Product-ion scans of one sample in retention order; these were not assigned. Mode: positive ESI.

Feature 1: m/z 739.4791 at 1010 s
(380.310 6)
(381.316 8)
(411.414 4)
(583.509 25)
(584.499 17)
(647.569 14)
(663.623 5)
(679.766 5)
(680.645 10)
(681.689 60)
(693.600 6)
(702.595 5)
(703.605 16)
(707.713 5)
(720.633 56)
(721.622 100)
(722.511 8)

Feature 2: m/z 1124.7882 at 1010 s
(592.321 6)
(625.457 7)
(629.375 5)
(643.382 49)
(657.440 13)
(661.398 100)
(675.364 21)
(959.862 5)
(1065.944 7)
(1066.839 38)
(1106.806 33)

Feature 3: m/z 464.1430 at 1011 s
(147.067 7)
(149.046 13)
(175.940 4)
(236.236 26)
(308.871 4)
(341.019 13)
(342.016 18)
(343.014 100)
(359.029 8)
(360.025 10)
(361.025 41)
(405.303 14)
(431.086 20)
(452.163 5)

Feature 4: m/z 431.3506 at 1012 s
(165.011 12)
(341.026 15)
(342.027 13)
(343.019 100)
(360.971 8)
(389.337 5)
(413.372 19)
(431.356 21)

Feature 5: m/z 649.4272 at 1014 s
(494.566 12)
(536.390 7)
(537.384 8)
(591.594 10)
(592.511 84)
(593.393 100)
(594.136 4)
(631.563 7)

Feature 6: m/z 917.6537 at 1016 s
(639.283 100)
(640.314 5)
(881.787 4)
(885.723 4)
(899.035 5)
(899.646 64)
(900.572 8)

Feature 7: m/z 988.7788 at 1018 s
(970.982 100)

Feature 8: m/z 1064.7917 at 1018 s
(558.453 6)
(591.531 5)
(605.503 4)
(609.392 39)
(623.462 38)
(627.451 100)
(641.473 95)
(915.801 6)
(933.718 9)
(1046.824 57)
(1047.759 5)

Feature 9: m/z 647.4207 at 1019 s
(479.233 7)
(535.296 58)
(591.359 100)
(647.421 84)

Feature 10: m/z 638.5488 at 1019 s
(132.042 100)
(619.618 7)
(620.580 35)
(621.450 4)

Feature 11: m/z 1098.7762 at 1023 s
(592.512 5)
(615.363 11)
(633.387 15)
(643.406 50)
(661.422 100)
(1080.864 25)
(1098.774 19)

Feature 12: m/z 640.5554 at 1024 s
(132.037 65)
(133.050 30)
(134.002 6)
(584.465 6)
(604.669 7)
(621.697 7)
(622.632 100)

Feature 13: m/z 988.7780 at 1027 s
(111.044 1)
(115.075 1)
(143.070 2)
(988.776 100)

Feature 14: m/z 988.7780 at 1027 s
(970.146 60)
(970.891 100)

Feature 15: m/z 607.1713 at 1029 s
(147.065 6)
(149.045 9)
(163.060 100)
(181.070 11)
(207.032 8)
(221.084 8)
(225.042 8)
(237.079 50)
(281.050 30)
(299.061 12)
(311.097 20)
(341.018 6)
(495.265 4)
(551.331 4)

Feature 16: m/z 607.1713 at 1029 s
(132.999 8)
(162.988 67)
(207.012 4)
(237.002 100)
(280.954 9)
(311.032 79)
(354.981 6)
(385.040 81)
(428.978 6)
(495.275 4)
(545.584 6)
(550.393 5)
(551.344 22)
(570.592 6)
(571.537 7)
(588.523 66)
(589.497 74)
(590.460 5)

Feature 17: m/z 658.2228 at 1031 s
(163.060 8)
(237.079 100)
(238.079 32)
(239.075 41)
(311.097 6)
(313.095 4)

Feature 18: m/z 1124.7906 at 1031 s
(92.005 6)
(106.030 5)
(160.924 6)
(201.122 8)
(314.208 7)
(359.923 6)
(373.392 5)
(533.436 9)
(618.519 15)
(643.386 14)
(701.196 6)
(827.223 6)
(1124.795 100)

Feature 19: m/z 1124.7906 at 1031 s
(592.363 5)
(625.489 4)
(643.415 45)
(661.402 100)
(675.479 7)
(959.903 4)
(1106.817 24)

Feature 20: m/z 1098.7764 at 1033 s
(625.435 5)
(629.474 5)
(633.364 5)
(643.393 48)
(647.422 8)
(661.398 100)
(1080.813 26)
(1098.792 15)

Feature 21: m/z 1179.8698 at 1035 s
(300.135 8)
(835.598 8)
(856.612 11)
(865.831 8)
(955.871 7)
(1034.909 16)
(1038.034 9)
(1103.969 7)
(1110.739 8)
(1121.726 10)
(1126.254 9)
(1134.955 8)
(1143.965 9)
(1147.923 13)
(1150.001 8)
(1151.009 14)
(1161.916 100)
(1162.742 21)

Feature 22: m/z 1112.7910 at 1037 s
(592.397 5)
(625.530 5)
(643.424 46)
(657.408 18)
(661.420 100)
(675.520 33)
(766.776 14)
(898.703 9)
(947.716 5)
(1094.904 40)

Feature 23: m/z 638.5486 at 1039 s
(131.979 81)
(582.390 9)
(602.566 10)
(606.589 20)
(620.495 100)
(621.406 16)

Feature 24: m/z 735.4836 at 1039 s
(245.166 5)
(411.459 5)
(562.719 5)
(563.714 4)
(615.580 7)
(622.559 27)
(623.594 4)
(633.590 43)
(635.579 12)
(636.609 9)
(667.453 6)
(677.615 8)
(693.712 17)
(699.606 13)
(707.730 4)
(716.698 41)
(717.629 100)
(718.726 6)

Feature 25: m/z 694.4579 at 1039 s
(553.515 7)
(658.688 9)
(675.785 16)
(676.787 100)
(677.501 94)

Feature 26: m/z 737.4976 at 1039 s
(183.989 6)
(498.460 6)
(619.603 10)
(623.438 57)
(634.604 10)
(635.560 7)
(677.599 6)
(678.601 6)
(679.618 9)
(680.529 6)
(681.535 19)
(694.731 4)
(700.718 7)
(701.648 11)
(705.607 11)
(718.699 57)
(719.627 100)
(720.566 6)

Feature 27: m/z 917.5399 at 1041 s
(551.310 7)
(638.476 5)
(639.343 97)
(889.667 17)
(899.599 100)

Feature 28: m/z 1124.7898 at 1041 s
(611.483 7)
(625.460 6)
(629.328 56)
(643.398 45)
(647.379 100)
(661.399 88)
(675.323 5)
(959.835 6)
(1066.852 9)
(1106.934 48)

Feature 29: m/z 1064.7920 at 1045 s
(609.394 43)
(627.406 100)
(933.736 6)
(1046.762 30)

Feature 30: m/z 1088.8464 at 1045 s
(1052.901 54)
(1070.878 100)

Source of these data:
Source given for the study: soil microbial community
MS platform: LTQ Orbitrap Velos Pro
Preparation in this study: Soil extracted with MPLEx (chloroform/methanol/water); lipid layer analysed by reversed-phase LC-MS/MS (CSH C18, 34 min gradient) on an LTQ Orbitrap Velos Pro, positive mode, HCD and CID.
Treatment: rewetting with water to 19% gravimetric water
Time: 30 min after wet-up
Method: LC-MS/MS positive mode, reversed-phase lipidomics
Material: arid grassland soil
Data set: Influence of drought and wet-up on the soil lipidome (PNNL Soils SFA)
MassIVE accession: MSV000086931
